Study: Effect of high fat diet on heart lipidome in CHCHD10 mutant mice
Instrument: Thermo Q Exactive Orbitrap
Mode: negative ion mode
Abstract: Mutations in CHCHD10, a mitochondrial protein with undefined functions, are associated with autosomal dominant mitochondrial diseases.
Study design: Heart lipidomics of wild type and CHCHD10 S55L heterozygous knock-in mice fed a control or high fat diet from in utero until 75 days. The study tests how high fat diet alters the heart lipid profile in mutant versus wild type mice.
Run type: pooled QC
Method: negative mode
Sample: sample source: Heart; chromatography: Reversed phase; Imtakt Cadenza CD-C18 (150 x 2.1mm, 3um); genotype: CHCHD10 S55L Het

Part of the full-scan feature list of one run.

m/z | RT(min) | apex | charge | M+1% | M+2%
241.8985 | 0.03 | 3.5e5 | - | - | -
235.9256 | 0.03 | 2.8e5 | - | - | -
249.9776 | 0.03 | 2.6e5 | - | - | -
483.7917 | 0.03 | 2.6e5 | - | - | -
484.7891 | 0.03 | 1.8e5 | - | - | -
338.8582 | 0.03 | 1.7e5 | - | - | -
553.7220 | 0.03 | 1.5e5 | - | - | -
326.8298 | 0.03 | 1.3e5 | - | - | -
485.7897 | 0.03 | 1.0e5 | - | - | -
355.8489 | 0.03 | 8.1e4 | - | - | -
231.9314 | 0.07 | 1.3e5 | - | - | -
466.8161 | 0.17 | 9.5e4 | - | - | -
320.8861 | 0.18 | 1.2e5 | - | - | -
289.0565 | 1.64 | 8.4e4 | - | - | -
443.8230 | 1.66 | 2.5e5 | - | - | -
300.7841 | 1.69 | 1.5e5 | - | - | -
445.8198 | 1.71 | 1.6e5 | - | - | -
340.9399 | 1.71 | 1.1e5 | - | - | -
567.8290 | 1.72 | 1.3e5 | 1 | 40 | -
321.8138 | 1.72 | 9.5e4 | - | - | -
287.9034 | 1.73 | 1.0e5 | - | - | -
417.8754 | 1.73 | 2.6e5 | 1 | 38 | -
319.8168 | 1.74 | 9.6e4 | - | - | -
300.7762 | 1.74 | 9.0e4 | - | - | -
1266.9843 | 1.75 | 9.8e4 | - | - | -
401.8804 | 1.77 | 1.8e5 | 1 | 42 | -
325.1841 | 1.78 | 1.2e5 | - | - | -
259.9003 | 1.79 | 1.6e5 | - | - | -
234.8197 | 1.79 | 1.6e5 | - | - | -
727.9815 | 1.79 | 1.2e5 | 1 | 27 | 27
331.1034 | 1.79 | 1.1e5 | - | - | -
218.8491 | 1.79 | 1.1e5 | - | - | -
658.9855 | 1.79 | 9.7e4 | 1 | 27 | -
299.7760 | 1.79 | 2.3e5 | - | - | -
283.7811 | 1.79 | 1.7e5 | - | - | -
628.0555 | 1.79 | 1.6e5 | 1 | 23 | -
293.1758 | 1.79 | 1.2e5 | - | - | -
201.8588 | 1.79 | 1.0e5 | - | - | -
665.0681 | 1.80 | 6.5e5 | 1 | 21 | 7
705.9985 | 1.80 | 1.6e5 | 1 | 40 | 98
1565.9616 | 1.80 | 1.5e5 | - | - | -
639.0066 | 1.80 | 1.1e5 | 1 | 45 | -
670.0471 | 1.80 | 9.5e4 | - | - | -
200.8586 | 1.81 | 3.6e5 | - | - | -
686.0204 | 1.81 | 2.0e5 | 1 | 31 | 35
216.8534 | 1.81 | 1.7e5 | - | - | -
827.2666 | 1.81 | 1.2e5 | - | - | -
784.1494 | 1.82 | 7.9e5 | 1 | 37 | -
258.9004 | 1.82 | 6.8e5 | - | - | -
558.0637 | 1.82 | 5.2e5 | 1 | 15 | -
560.0798 | 1.82 | 2.5e5 | 1 | 17 | -
686.1412 | 1.82 | 2.0e5 | - | - | -
613.1393 | 1.82 | 1.8e5 | - | - | -
662.1012 | 1.82 | 1.7e5 | - | - | -
540.0532 | 1.82 | 1.5e5 | - | - | -
311.1686 | 1.82 | 1.3e5 | - | - | -
600.1109 | 1.82 | 1.2e5 | - | - | -
536.0681 | 1.82 | 9.3e4 | - | - | -
989.3197 | 1.82 | 8.6e4 | - | - | -
542.0691 | 1.82 | 8.0e4 | - | - | -
303.0322 | 1.84 | 1.0e6 | 1 | 7 | 10
333.0588 | 1.84 | 9.5e5 | - | - | -
336.0156 | 1.84 | 6.2e5 | - | - | -
565.0471 | 1.84 | 5.2e5 | 1 | 16 | -
533.1046 | 1.84 | 3.6e5 | 1 | 12 | -
665.2139 | 1.84 | 2.5e5 | - | - | -
711.2197 | 1.84 | 2.4e5 | 1 | 34 | -
231.9313 | 1.84 | 2.1e5 | - | - | -
445.0525 | 1.84 | 1.7e5 | - | - | -
536.1133 | 1.84 | 1.6e5 | - | - | -
728.1518 | 1.84 | 1.5e5 | 1 | 25 | -
239.0340 | 1.84 | 1.4e5 | - | - | -
325.0141 | 1.84 | 1.3e5 | - | - | -
553.1272 | 1.84 | 1.3e5 | - | - | -
353.0475 | 1.84 | 9.8e4 | - | - | -
290.1719 | 1.84 | 9.3e4 | - | - | -
274.1770 | 1.84 | 8.3e4 | - | - | -
549.1669 | 1.87 | 6.6e5 | - | - | -
362.0503 | 1.87 | 5.8e5 | - | - | -
259.0220 | 1.87 | 4.0e5 | - | - | -
323.0282 | 1.87 | 3.2e5 | - | - | -
271.0459 | 1.87 | 1.6e5 | - | - | -
503.1612 | 1.87 | 1.6e5 | - | - | -
1366.9775 | 1.87 | 1.2e5 | - | - | -
308.0984 | 1.87 | 1.0e5 | - | - | -
230.1505 | 1.87 | 1.0e5 | - | - | -
322.0440 | 1.87 | 8.6e4 | - | - | -
279.0719 | 1.87 | 8.0e4 | - | - | -
242.0795 | 1.89 | 9.5e5 | - | - | -
302.1007 | 1.89 | 7.3e5 | - | - | -
369.0212 | 1.89 | 7.1e5 | - | - | -
414.0429 | 1.89 | 6.3e5 | - | - | -
430.0166 | 1.89 | 5.7e5 | - | - | -
307.0799 | 1.89 | 4.1e5 | - | - | -
300.0391 | 1.89 | 3.5e5 | - | - | -
383.1138 | 1.89 | 2.8e5 | - | - | -
452.9823 | 1.89 | 2.5e5 | - | - | -
624.0515 | 1.89 | 2.3e5 | - | - | -
429.1254 | 1.89 | 1.7e5 | - | - | -
300.0482 | 1.89 | 8.0e4 | - | - | -
328.0581 | 1.92 | 9.6e5 | - | - | -
309.1122 | 1.92 | 8.9e5 | - | - | -
217.0349 | 1.92 | 8.6e5 | - | - | -
214.0483 | 1.92 | 3.6e5 | - | - | -
313.1127 | 1.92 | 3.5e5 | - | - | -
404.0135 | 1.92 | 3.2e5 | - | - | -
264.9341 | 1.92 | 3.1e5 | - | - | -
272.0880 | 1.92 | 2.6e5 | - | - | -
308.0719 | 1.92 | 2.1e5 | - | - | -
206.1029 | 1.92 | 1.3e5 | - | - | -
377.0850 | 1.94 | 7.2e5 | - | - | -
298.1133 | 1.94 | 5.8e5 | - | - | -
323.0880 | 1.94 | 5.2e5 | - | - | -
434.8425 | 1.94 | 5.1e5 | - | - | -
399.0991 | 1.94 | 4.2e5 | - | - | -
279.0264 | 1.94 | 4.2e5 | - | - | -
350.9910 | 1.94 | 3.9e5 | - | - | -
359.9172 | 1.94 | 3.7e5 | - | - | -
281.0211 | 1.94 | 3.7e5 | - | - | -
283.1132 | 1.94 | 3.6e5 | - | - | -
241.9601 | 1.94 | 3.3e5 | - | - | -
321.9455 | 1.94 | 3.2e5 | - | - | -
436.8399 | 1.94 | 3.1e5 | - | - | -
404.9294 | 1.94 | 3.1e5 | - | - | -
251.9888 | 1.94 | 3.1e5 | - | - | -
203.0201 | 1.94 | 2.9e5 | - | - | -
218.9940 | 1.94 | 2.9e5 | - | - | -
346.9329 | 1.94 | 2.9e5 | - | - | -
381.1097 | 1.94 | 2.7e5 | - | - | -
379.0821 | 1.94 | 2.4e5 | - | - | -
267.9629 | 1.94 | 2.3e5 | - | - | -
324.0931 | 1.94 | 2.1e5 | - | - | -
454.9008 | 1.94 | 2.0e5 | - | - | -
420.9040 | 1.94 | 1.9e5 | - | - | -
233.0775 | 1.94 | 1.9e5 | - | - | -
388.9565 | 1.94 | 1.8e5 | - | - | -
333.9766 | 1.94 | 1.8e5 | - | - | -
427.9044 | 1.94 | 1.7e5 | - | - | -
228.0636 | 1.94 | 1.7e5 | - | - | -
329.0860 | 1.94 | 1.7e5 | - | - | -
314.0964 | 1.94 | 1.6e5 | - | - | -
318.0029 | 1.94 | 1.5e5 | - | - | -
580.9707 | 1.97 | 9.9e5 | - | - | -
471.0696 | 1.97 | 9.3e5 | - | - | -
330.9980 | 1.97 | 9.3e5 | - | - | -
523.8804 | 1.97 | 8.9e5 | - | - | -
259.9818 | 1.97 | 8.8e5 | - | - | -
214.0232 | 1.97 | 8.7e5 | - | - | -
360.9101 | 1.97 | 8.1e5 | - | - | -
358.0922 | 1.97 | 8.0e5 | - | - | -
215.0325 | 1.97 | 7.8e5 | - | - | -
509.9034 | 1.97 | 7.7e5 | - | - | -
346.9720 | 1.97 | 7.4e5 | - | - | -
469.0464 | 1.97 | 7.2e5 | - | - | -
344.9359 | 1.97 | 7.1e5 | - | - | -
491.9324 | 1.97 | 7.1e5 | - | - | -
510.0102 | 1.97 | 7.1e5 | - | - | -
509.0255 | 1.97 | 5.8e5 | 1 | 29 | -
614.9159 | 1.97 | 5.8e5 | - | - | -
252.0544 | 1.97 | 5.5e5 | - | - | -
488.0019 | 1.97 | 5.3e5 | - | - | -
295.0002 | 1.97 | 5.2e5 | - | - | -
525.8778 | 1.97 | 5.2e5 | - | - | -
229.0228 | 1.97 | 4.9e5 | - | - | -
299.0873 | 1.97 | 4.6e5 | - | - | -
453.0727 | 1.97 | 4.5e5 | - | - | -
560.9848 | 1.97 | 4.5e5 | - | - | -
362.9071 | 1.97 | 4.2e5 | - | - | -
493.9685 | 1.97 | 4.2e5 | - | - | -
455.0285 | 1.97 | 4.0e5 | - | - | -
438.9263 | 1.97 | 3.7e5 | - | - | -
493.0516 | 1.97 | 3.6e5 | - | - | -
217.0294 | 1.97 | 3.6e5 | - | - | -
569.9061 | 1.97 | 3.5e5 | - | - | -
366.9645 | 1.97 | 3.5e5 | - | - | -
315.0242 | 1.97 | 3.4e5 | - | - | -
203.9942 | 1.97 | 3.4e5 | - | - | -
248.9601 | 1.97 | 3.3e5 | - | - | -
337.0529 | 1.97 | 3.2e5 | - | - | -
494.0360 | 1.97 | 3.2e5 | - | - | -
471.0024 | 1.97 | 3.1e5 | - | - | -
491.0286 | 1.97 | 3.0e5 | - | - | -
410.1267 | 1.97 | 3.0e5 | - | - | -
452.1373 | 1.97 | 2.9e5 | - | - | -
444.9811 | 1.97 | 2.8e5 | - | - | -
222.0978 | 1.97 | 2.8e5 | - | - | -
214.0329 | 1.97 | 2.8e5 | - | - | -
565.0441 | 1.97 | 2.8e5 | - | - | -
411.9922 | 1.97 | 2.7e5 | - | - | -
327.0285 | 1.97 | 2.6e5 | - | - | -
531.9317 | 1.97 | 2.5e5 | - | - | -
348.9697 | 1.97 | 1.6e5 | - | - | -
332.9559 | 1.97 | 1.4e5 | - | - | -
315.0711 | 1.97 | 1.3e5 | - | - | -
460.9550 | 1.97 | 1.3e5 | - | - | -
325.0316 | 2.00 | 1.0e6 | - | - | -
436.0975 | 2.00 | 1.0e6 | - | - | -
472.0538 | 2.00 | 9.9e5 | - | - | -
593.0136 | 2.00 | 9.8e5 | - | - | -
431.0904 | 2.00 | 9.5e5 | - | - | -
577.0400 | 2.00 | 8.4e5 | - | - | -
293.0493 | 2.00 | 7.7e5 | - | - | -
503.9760 | 2.00 | 6.5e5 | - | - | -
298.0693 | 2.00 | 6.3e5 | - | - | -
419.0210 | 2.00 | 5.9e5 | - | - | -
362.1201 | 2.00 | 5.7e5 | - | - | -
420.1244 | 2.00 | 5.5e5 | - | - | -
440.0280 | 2.00 | 5.4e5 | - | - | -
251.0175 | 2.00 | 5.3e5 | - | - | -
354.9649 | 2.00 | 5.3e5 | - | - | -
336.0907 | 2.00 | 5.2e5 | - | - | -
499.0508 | 2.00 | 5.2e5 | - | - | -
466.1227 | 2.00 | 5.1e5 | - | - | -
498.0311 | 2.00 | 5.0e5 | - | - | -
471.9864 | 2.00 | 4.5e5 | - | - | -
385.1472 | 2.00 | 4.5e5 | - | - | -
452.0819 | 2.00 | 4.4e5 | - | - | -
347.1125 | 2.00 | 4.4e5 | - | - | -
389.1309 | 2.00 | 4.4e5 | - | - | -
630.1204 | 2.00 | 4.3e5 | - | - | -
581.0168 | 2.00 | 4.2e5 | - | - | -
505.1059 | 2.00 | 4.2e5 | - | - | -
314.0869 | 2.00 | 4.0e5 | - | - | -
406.9365 | 2.00 | 3.7e5 | - | - | -
413.1420 | 2.00 | 3.7e5 | - | - | -
347.0698 | 2.00 | 3.3e5 | - | - | -
451.9452 | 2.00 | 3.3e5 | - | - | -
533.9100 | 2.00 | 3.2e5 | - | - | -
603.0018 | 2.00 | 3.2e5 | - | - | -
285.1123 | 2.00 | 3.2e5 | - | - | -
403.0054 | 2.00 | 2.8e5 | - | - | -
414.1260 | 2.00 | 2.8e5 | - | - | -
635.0234 | 2.00 | 1.5e5 | - | - | -
466.0196 | 2.00 | 1.4e5 | - | - | -
330.0693 | 2.00 | 1.3e5 | - | - | -
331.0538 | 2.00 | 1.1e5 | - | - | -
376.0080 | 2.00 | 1.1e5 | - | - | -
236.4790 | 2.00 | 1.0e5 | - | - | -
407.0979 | 2.00 | 1.0e5 | - | - | -
289.0673 | 2.02 | 8.4e5 | - | - | -
281.0357 | 2.02 | 8.1e5 | - | - | -
268.0701 | 2.02 | 5.7e5 | - | - | -
259.9396 | 2.02 | 5.7e5 | - | - | -
535.1536 | 2.02 | 5.3e5 | - | - | -
229.0114 | 2.02 | 5.1e5 | - | - | -
403.0453 | 2.02 | 5.1e5 | - | - | -
514.0041 | 2.02 | 4.9e5 | - | - | -
266.0891 | 2.02 | 4.2e5 | 1 | 23 | -
343.0026 | 2.02 | 4.2e5 | - | - | -
365.0497 | 2.02 | 3.7e5 | - | - | -
451.0979 | 2.02 | 3.1e5 | - | - | -
298.0011 | 2.02 | 2.4e5 | - | - | -
348.1043 | 2.02 | 1.3e5 | - | - | -
355.0758 | 2.02 | 1.1e5 | - | - | -
354.0259 | 2.02 | 1.1e5 | - | - | -
316.0338 | 2.05 | 8.8e5 | - | - | -
298.0233 | 2.05 | 7.2e5 | - | - | -
265.0188 | 2.05 | 4.7e5 | - | - | -
283.0680 | 2.05 | 3.4e5 | - | - | -
372.1043 | 2.05 | 3.3e5 | - | - | -
398.1423 | 2.05 | 2.3e5 | - | - | -
320.0616 | 2.05 | 2.3e5 | - | - | -
229.1553 | 2.05 | 1.1e5 | - | - | -
208.9855 | 2.07 | 5.4e5 | 1 | 8 | 33
276.0404 | 2.07 | 2.0e5 | - | - | -
336.0638 | 2.07 | 1.6e5 | - | - | -
462.1913 | 2.07 | 1.5e5 | - | - | -
225.0613 | 2.07 | 1.4e5 | - | - | -
236.0206 | 2.10 | 7.1e5 | - | - | -
395.0604 | 2.10 | 6.9e5 | - | - | -
277.0731 | 2.10 | 4.9e5 | - | - | -
379.0868 | 2.10 | 3.5e5 | - | - | -
269.0874 | 2.10 | 3.3e5 | - | - | -
258.0494 | 2.10 | 3.2e5 | - | - | -
247.0626 | 2.10 | 2.7e5 | - | - | -
273.0492 | 2.10 | 2.3e5 | - | - | -
274.0331 | 2.10 | 2.1e5 | - | - | -
258.0595 | 2.10 | 1.8e5 | - | - | -
242.0754 | 2.10 | 1.7e5 | - | - | -
392.1193 | 2.10 | 1.5e5 | - | - | -
253.9920 | 2.10 | 1.4e5 | - | - | -
237.0612 | 2.10 | 1.4e5 | - | - | -
665.0680 | 2.10 | 1.3e5 | - | - | -
257.0754 | 2.10 | 1.3e5 | - | - | -
276.0770 | 2.10 | 1.2e5 | - | - | -
331.1140 | 2.10 | 1.2e5 | - | - | -
319.9824 | 2.10 | 1.1e5 | - | - | -
229.9521 | 2.10 | 1.0e5 | - | - | -
248.0397 | 2.10 | 1.0e5 | - | - | -
357.1050 | 2.12 | 3.8e5 | - | - | -
201.0377 | 2.12 | 3.5e5 | - | - | -
364.1065 | 2.12 | 2.6e5 | - | - | -
224.9570 | 2.12 | 2.1e5 | - | - | -
260.0173 | 2.12 | 9.2e4 | - | - | -
346.1267 | 2.12 | 9.1e4 | - | - | -
359.1245 | 2.15 | 2.6e5 | 1 | 14 | -
391.1153 | 2.15 | 1.4e5 | - | - | -
367.1538 | 2.15 | 1.2e5 | - | - | -
331.0837 | 2.15 | 1.1e5 | - | - | -
257.1139 | 2.15 | 8.0e4 | - | - | -
277.1223 | 2.16 | 6.9e5 | 1 | 11 | -
279.0717 | 2.16 | 2.0e5 | - | - | -
402.1368 | 2.16 | 1.1e5 | - | - | -
560.2754 | 2.16 | 9.1e4 | - | - | -
315.0965 | 2.16 | 8.6e4 | - | - | -
315.1741 | 2.16 | 8.3e4 | - | - | -
244.9679 | 2.17 | 8.7e5 | 1 | 27 | -
245.9659 | 2.17 | 2.7e5 | - | - | -
409.1645 | 2.17 | 1.3e5 | - | - | -
216.0090 | 2.17 | 8.2e4 | - | - | -
323.0979 | 2.18 | 7.6e5 | 1 | 13 | -
269.0430 | 2.18 | 6.0e5 | 1 | 12 | 32
241.9734 | 2.18 | 5.8e5 | - | - | -
261.1340 | 2.18 | 1.9e5 | - | - | -
355.1095 | 2.18 | 1.8e5 | - | - | -
558.0637 | 2.18 | 1.3e5 | - | - | -
233.0663 | 2.19 | 2.3e5 | - | - | -
616.2905 | 2.20 | 1.2e5 | - | - | -
225.9572 | 2.21 | 1.3e5 | - | - | -
293.0667 | 2.22 | 8.0e4 | - | - | -
298.9426 | 2.22 | 1.3e5 | - | - | -
514.2836 | 2.24 | 2.9e5 | 1 | 32 | -
329.1901 | 2.24 | 4.2e5 | - | - | -
271.9991 | 2.29 | 8.1e4 | - | - | -
327.9526 | 2.35 | 8.1e4 | - | - | -
329.1142 | 2.36 | 1.7e5 | - | - | -
345.9631 | 2.37 | 1.5e5 | - | - | -
333.9996 | 2.39 | 9.0e4 | 1 | 10 | -
464.1822 | 2.40 | 8.1e4 | 1 | 37 | -
369.2279 | 2.40 | 1.4e5 | 1 | 23 | -
341.1145 | 2.44 | 8.8e4 | - | - | -
497.1671 | 2.54 | 1.5e5 | - | - | -
242.1761 | 2.58 | 9.2e5 | 1 | 14 | -
313.1193 | 2.58 | 2.6e5 | - | - | -
287.9578 | 2.59 | 1.7e5 | - | - | -
447.1341 | 2.60 | 2.4e5 | - | - | -
329.2332 | 2.68 | 3.6e5 | - | - | -
353.2332 | 2.70 | 8.3e4 | - | - | -
327.2177 | 2.81 | 1.1e5 | - | - | -
432.1775 | 3.02 | 8.5e4 | - | - | -
469.3646 | 3.07 | 1.1e5 | 1 | 33 | -
270.2075 | 3.08 | 8.2e4 | 1 | 19 | -
581.2406 | 3.18 | 2.3e5 | 1 | 39 | 9
464.2763 | 3.26 | 8.5e4 | - | - | -
499.2594 | 3.27 | 1.1e5 | - | - | -
437.2402 | 3.29 | 3.6e5 | 1 | 23 | 6
785.4739 | 3.29 | 9.4e4 | 1 | 42 | 32
534.2274 | 3.29 | 5.4e5 | 1 | 36 | -
410.2213 | 3.29 | 2.0e5 | 1 | 26 | 44
375.0522 | 3.44 | 4.5e5 | 1 | 15 | 7
392.0426 | 3.44 | 9.8e4 | 1 | 13 | -
365.0234 | 3.44 | 1.5e5 | 1 | 13 | 35
581.2406 | 3.53 | 4.5e5 | 1 | 36 | 9
661.2762 | 3.59 | 1.0e5 | - | - | -
431.1837 | 3.74 | 9.0e5 | 1 | 25 | -
448.1742 | 3.74 | 2.2e5 | 1 | 21 | 3
421.1553 | 3.75 | 2.8e5 | - | - | -
423.1518 | 3.75 | 9.2e4 | 1 | 30 | -
311.2228 | 3.78 | 2.1e5 | 1 | 23 | 2
350.1253 | 3.94 | 2.0e5 | - | - | -
269.2122 | 4.06 | 9.2e4 | - | - | -
390.2399 | 4.14 | 1.1e5 | 1 | 25 | -
643.2888 | 4.24 | 5.0e5 | 1 | 34 | 10
581.2404 | 4.25 | 1.2e5 | - | - | -
590.2498 | 4.28 | 8.7e4 | - | - | -
539.2556 | 4.35 | 9.4e4 | 1 | 29 | -
484.3275 | 4.36 | 9.4e4 | 1 | 36 | -
586.3144 | 4.39 | 2.7e5 | 1 | 39 | -
720.2148 | 4.40 | 1.1e5 | - | - | -
705.2696 | 4.40 | 8.7e4 | - | - | -
703.2485 | 4.41 | 1.5e5 | - | - | -
689.2821 | 4.41 | 8.5e4 | - | - | -
677.2464 | 4.42 | 1.4e5 | - | - | -
687.2758 | 4.42 | 7.3e5 | - | - | -
718.2060 | 4.42 | 8.3e4 | - | - | -
771.2366 | 4.42 | 8.1e4 | - | - | -
721.2145 | 4.43 | 9.7e4 | 1 | 31 | -
717.2573 | 4.43 | 8.5e4 | - | - | -
739.2472 | 4.43 | 3.0e5 | 1 | 36 | -
1239.5818 | 4.43 | 2.2e5 | 1 | 63 | 31
749.2459 | 4.43 | 2.2e5 | 1 | 47 | -
704.2672 | 4.43 | 1.9e5 | - | - | -
755.2628 | 4.43 | 1.7e5 | - | - | -
688.2790 | 4.44 | 2.4e5 | - | - | -
817.2322 | 4.44 | 1.3e5 | - | - | -
719.2129 | 4.44 | 2.7e5 | - | - | -
295.2274 | 4.44 | 1.1e5 | - | - | -
1261.5629 | 4.44 | 9.0e4 | - | - | -
481.3641 | 4.47 | 1.3e5 | 1 | 40 | -
544.2675 | 4.48 | 3.6e5 | 1 | 32 | -
396.1456 | 4.48 | 1.7e5 | - | - | -
379.1556 | 4.48 | 1.3e5 | 1 | 30 | -
498.3543 | 4.49 | 8.5e4 | 1 | 44 | -
239.1649 | 4.50 | 1.1e5 | - | - | -
309.1739 | 4.52 | 5.4e5 | - | - | -
481.2565 | 4.53 | 2.0e5 | 1 | 27 | -
310.1773 | 4.54 | 9.5e4 | - | - | -
663.2737 | 4.55 | 1.2e5 | - | - | -
279.1632 | 4.55 | 1.6e5 | - | - | -
556.2756 | 4.57 | 9.7e4 | - | - | -
